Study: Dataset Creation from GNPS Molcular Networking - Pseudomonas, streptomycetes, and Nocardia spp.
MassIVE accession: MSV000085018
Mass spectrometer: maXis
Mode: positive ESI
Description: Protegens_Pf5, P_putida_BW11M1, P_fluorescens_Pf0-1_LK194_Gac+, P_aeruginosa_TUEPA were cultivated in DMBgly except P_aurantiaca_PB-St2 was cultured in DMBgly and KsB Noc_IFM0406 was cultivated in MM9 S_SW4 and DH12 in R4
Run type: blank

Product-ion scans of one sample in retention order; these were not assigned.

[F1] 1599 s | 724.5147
strong (>30%): 59.0490 73.0284 87.0439 89.0595 99.0804 101.0602 103.0755 115.0754 117.0913
medium (5-30%): 97.0651 113.0589 133.0852 147.1023 161.1185 175.1335 205.1445 219.1586 491.3181

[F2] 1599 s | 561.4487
strong (>30%): 59.0485 81.0706 89.0598 449.1971 561.4504
medium (5-30%): 69.0699 73.0636 81.0323 83.0856 85.0646 87.0449 101.0598 109.1021 117.0915 285.2447 307.2268 431.1859 475.2139

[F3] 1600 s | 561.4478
strong (>30%): 89.0604 103.0756 449.1991 561.4487
medium (5-30%): 59.0486 71.0856 81.0708 83.0859 87.0449 87.0812 99.0818 101.0595 117.0903 147.1007 254.0263 285.2422 311.2571 475.2127

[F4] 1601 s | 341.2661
strong (>30%): 341.2669
medium (5-30%): 93.0727 95.0843 142.9420 160.9974 187.0977 234.9969 251.1864 277.2014 285.1730 293.1780 295.2119 296.2148 297.2135 303.1820 311.1373 313.2242 331.2126

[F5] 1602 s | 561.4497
strong (>30%): 59.0499 89.0601 285.2424 449.1972 561.4467
medium (5-30%): 73.0289 87.0436 87.0794 97.0653 97.1006 99.0808 101.0596 103.0756 115.0770 117.0909 311.2571 431.1911 450.2009

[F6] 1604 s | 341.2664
strong (>30%): 341.2672
medium (5-30%): 88.0754 95.0864 240.2319 267.1652 275.1518 299.0026 313.2060 313.2213
weak (<5%): 57.0708 69.0690 111.9774 142.9366 197.0742 215.9029 221.0137 297.3330 305.2168

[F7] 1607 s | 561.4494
strong (>30%): 59.0492 73.0282 101.0602 103.0765 449.1986 561.4498
medium (5-30%): 67.0542 81.0305 89.0594 97.0657 115.0753 117.0909 285.2440 311.2603 333.2470 450.2059 475.2128 491.3210

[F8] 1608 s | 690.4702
strong (>30%): 549.4890 550.4925 551.5034
medium (5-30%): 59.0493 73.0286 89.0600 101.0595 103.0755 115.0757 117.0910 239.2378 313.2734 552.5076
weak (<5%): 87.0439 87.0807 99.0803 147.1030 219.1598

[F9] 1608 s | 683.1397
strong (>30%): 59.0489 73.0282 81.0314 87.0440 89.0598 99.0809 101.0595 103.0757 115.0758 117.0910
medium (5-30%): 85.0648 87.0805 147.1021 161.1177 205.1445 219.1589 433.2794 491.3186

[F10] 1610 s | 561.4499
strong (>30%): 59.0488 449.1996 561.4493
medium (5-30%): 73.0278 81.0316 81.0706 83.0861 87.0439 89.0596 103.0746 115.0751 147.1042 161.1170 175.1349 254.0262 285.2425 311.2555 431.1903

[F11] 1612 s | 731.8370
strong (>30%): 59.0492 73.0285 87.0439 89.0596 99.0807 101.0595 103.0753 115.0760 117.0911
medium (5-30%): 81.0314 85.0654 87.0805 133.0861 157.1228 161.1174 175.1340 205.1446 491.3194

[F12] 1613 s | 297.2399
strong (>30%): 295.2637
medium (5-30%): 56.9640 69.0699 81.0697 85.1015 90.9768 95.0846 109.1002 127.1112 216.9490 232.9285 233.9003 234.9617 239.1966 254.2489 271.1557 285.1175 297.2382

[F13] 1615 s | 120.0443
strong (>30%): 65.0385 72.0806 92.0495
medium (5-30%): 66.0416 79.0538 93.0538 120.0450
weak (<5%): 56.9641 60.0442 77.0391 97.9908 107.0729 110.0591

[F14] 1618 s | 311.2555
strong (>30%): 69.0693 83.0857 188.0721 311.2561
medium (5-30%): 64.9791 84.9597 85.1016 107.0857 109.1009 146.0583 174.0571 186.0546 186.8817 211.1435 213.0797 269.1315 285.1772 292.9151

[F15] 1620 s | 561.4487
strong (>30%): 89.0600 285.2435 449.1955 561.4493
medium (5-30%): 59.0485 71.0849 73.0293 81.0322 87.0432 103.0748 109.1012 117.0914 147.1032 254.0255 259.1390 311.2594 431.1894 450.2011

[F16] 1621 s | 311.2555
strong (>30%): 293.1780 311.2566
medium (5-30%): 71.0856 81.0689 97.1006 98.9775 109.1018 131.0023 146.0605 158.9632 174.0567 186.0525 188.0700 209.1193 221.0477 247.9927 285.1718 305.2130

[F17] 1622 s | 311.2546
strong (>30%): 293.1801 311.2581
medium (5-30%): 81.0694 84.9614 85.1018 99.0263 123.1165 146.0613 158.1559 170.0977 175.0630 188.0712 200.0694 228.0413 271.0969 285.1707 294.1837 298.1761

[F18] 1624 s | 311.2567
strong (>30%): 311.2570
medium (5-30%): 69.0687 71.0862 82.0727 83.0857 84.0885 85.0650 125.1349 131.0031 174.0581 176.0656 188.0712 202.0841 225.0427 253.0784 285.1720 293.1799 303.1868

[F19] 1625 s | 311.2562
strong (>30%): 125.0968 175.0643 221.9071 225.0678 285.1752 293.1786 311.2567
medium (5-30%): 56.9649 88.0206 120.0456 170.0960 188.0692 198.0908 212.0699 214.9186 287.1438 296.2005 308.9005

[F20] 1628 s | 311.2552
strong (>30%): 285.1737 311.2566
medium (5-30%): 81.0704 83.0852 84.9601 97.1020 109.1003 136.0090 175.0620 183.0686 186.0545 229.0496 253.0851 277.1822 293.1827 294.1799 303.1829 308.8984

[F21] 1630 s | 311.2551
strong (>30%): 293.1793 311.2562
medium (5-30%): 60.0450 67.0540 69.0695 81.0710 83.0856 85.1014 131.0010 146.0601 174.0619 175.0605 186.0541 188.0703 209.1190 237.0297 294.1824 308.8976

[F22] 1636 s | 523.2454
strong (>30%): 59.0491 73.0286 81.0316 85.1013 95.0858 99.0816 178.9981 251.0709 269.0979 291.2148 319.1410 365.0614 372.2466 394.3116 431.1895 449.1873 450.1953 523.2389

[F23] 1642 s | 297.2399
strong (>30%): 295.2633
medium (5-30%): 239.2005 297.2399
weak (<5%): 69.0697 81.0702 93.0698 95.0852 107.0864 113.0602 237.1833 240.2018 253.2173

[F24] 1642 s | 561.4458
strong (>30%): 561.4495
medium (5-30%): 59.0484 60.0513 71.0854 73.0286 87.0442 89.0599 99.0805 101.0609 103.0753 117.0911 133.0859 285.2440 307.2250 311.2569 333.2384 449.1981 475.2104

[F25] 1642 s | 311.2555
strong (>30%): 83.0852 85.1013 123.1173 186.0558 293.1807 311.2567
medium (5-30%): 71.0849 81.0697 86.0966 97.1008 109.1023 112.9906 131.0017 149.0138 227.1406 283.2433 285.1766 287.0790

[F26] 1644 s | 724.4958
strong (>30%): 59.0491 89.0599 101.0598 103.0756 115.0752 117.0910 175.1331 219.1585
medium (5-30%): 73.0288 81.0311 87.0443 99.0802 133.0860 147.1022 161.1171 205.1434 233.1751 263.1856

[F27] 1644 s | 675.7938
strong (>30%): 59.0491 73.0286 87.0439 89.0595 99.0805 101.0600 103.0756 115.0756 117.0908
medium (5-30%): 81.0309 87.0803 129.0912 133.0863 147.1014 161.1171 219.1580 389.2494 549.3595

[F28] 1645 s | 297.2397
strong (>30%): 295.2636
medium (5-30%): 239.2015 297.2403
weak (<5%): 67.0550 71.0863 83.0853 84.9602 85.1006 97.1013 125.0952 131.1061 223.1731 232.9267 251.2009 257.2475

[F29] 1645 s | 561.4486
strong (>30%): 561.4493
medium (5-30%): 59.0496 71.0853 73.0275 81.0702 87.0447 89.0601 95.0851 97.1020 101.0592 103.0759 285.2424 307.2242 333.2407 355.2836 431.1853 449.1967 475.2111

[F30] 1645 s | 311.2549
strong (>30%): 311.2561
medium (5-30%): 69.0696 71.0866 83.0874 87.0457 95.0857 97.1008 131.0038 174.0530 175.0628 190.0352 198.0907 224.2020 237.2244 246.9010 255.8697 285.1785 293.1782
